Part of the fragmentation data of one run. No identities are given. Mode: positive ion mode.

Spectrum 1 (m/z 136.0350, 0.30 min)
136.0349 ... 24
122.9642 ... 2
122.0193 ... 100
117.9595 ... 7
113.0189 ... 38
111.0233 ... 3
104.0086 ... 5
99.0034 ... 15
97.0078 ... 9
94.9437 ... 3
94.8999 ... 3
93.9460 ... 3
84.9599 ... 5
78.9973 ... 3
76.9332 ... 7
75.9357 ... 2

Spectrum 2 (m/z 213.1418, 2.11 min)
213.1419 ... 100
197.1107 ... 14
195.1304 ... 15
179.0994 ... 13
149.9396 ... 6
145.0428 ... 35
131.0269 ... 8
129.0482 ... 25
124.9049 ... 4
97.9707 ... 5
91.9021 ... 5
89.0050 ... 6

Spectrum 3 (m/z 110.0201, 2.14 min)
96.0094 ... 12
90.9479 ... 3
88.0044 ... 2
87.0042 ... 100
86.0065 ... 3
77.9990 ... 12
72.9373 ... 3
67.0546 ... 4

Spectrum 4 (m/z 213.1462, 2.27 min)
213.1461 ... 100
149.9403 ... 17
82.0988 ... 5

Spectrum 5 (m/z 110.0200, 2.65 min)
96.0093 ... 11
87.0041 ... 100
86.0063 ... 3
77.9989 ... 13
72.9373 ... 3

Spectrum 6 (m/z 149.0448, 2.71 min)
131.0661 ... 2
106.0370 ... 4
105.0703 ... 3
105.0335 ... 100
94.8607 ... 2

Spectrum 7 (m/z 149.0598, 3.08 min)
149.0598 ... 100
110.1087 ... 5
105.0336 ... 100
104.2560 ... 6
79.4054 ... 5
70.4302 ... 5
57.8126 ... 5

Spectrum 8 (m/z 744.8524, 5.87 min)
705.4359 ... 5
686.2956 ... 5
659.4474 ... 5
336.9259 ... 24
200.9520 ... 100
158.9648 ... 5
90.9772 ... 5
64.9778 ... 53
50.9522 ... 3

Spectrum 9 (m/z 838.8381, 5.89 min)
825.4822 ... 5
464.5687 ... 5
430.9163 ... 9
362.9270 ... 20
226.9518 ... 100
158.9641 ... 55
126.8425 ... 4
90.9767 ... 37
70.0538 ... 3

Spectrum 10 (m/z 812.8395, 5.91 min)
718.3526 ... 8
587.3101 ... 8
514.1651 ... 8
336.9282 ... 22
200.9524 ... 100
158.9644 ... 12
91.8643 ... 11
90.9765 ... 11
64.9778 ... 46

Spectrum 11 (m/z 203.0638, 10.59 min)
203.0639 ... 100
155.8237 ... 6
129.9791 ... 21
111.9685 ... 41
60.0797 ... 5

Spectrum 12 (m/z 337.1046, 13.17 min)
337.1046 ... 100
268.3969 ... 7
155.1652 ... 6
125.6988 ... 6
78.4614 ... 5
73.4747 ... 6
72.1487 ... 6
64.9777 ... 10
62.1110 ... 5
53.0971 ... 4
51.2583 ... 4

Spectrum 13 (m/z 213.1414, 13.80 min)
213.1425 ... 100
197.1101 ... 12
195.1309 ... 22
145.0430 ... 29
129.0476 ... 19
102.8555 ... 9
54.9350 ... 7

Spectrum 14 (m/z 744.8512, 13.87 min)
625.6898 ... 3
453.8429 ... 4
336.9279 ... 23
226.9511 ... 6
200.9521 ... 100
158.9639 ... 7
151.0087 ... 3
150.1992 ... 3
90.9766 ... 7
80.9370 ... 4
64.9778 ... 53

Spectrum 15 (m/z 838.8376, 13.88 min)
430.9134 ... 8
362.9265 ... 19
226.9517 ... 100
176.1333 ... 6
158.9645 ... 59
123.0576 ... 5
90.9767 ... 46

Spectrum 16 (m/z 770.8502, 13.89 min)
646.0845 ... 5
536.0236 ... 5
436.7013 ... 5
362.9253 ... 19
226.9518 ... 100
158.9642 ... 58
90.9766 ... 48

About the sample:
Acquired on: Q Exactive
Study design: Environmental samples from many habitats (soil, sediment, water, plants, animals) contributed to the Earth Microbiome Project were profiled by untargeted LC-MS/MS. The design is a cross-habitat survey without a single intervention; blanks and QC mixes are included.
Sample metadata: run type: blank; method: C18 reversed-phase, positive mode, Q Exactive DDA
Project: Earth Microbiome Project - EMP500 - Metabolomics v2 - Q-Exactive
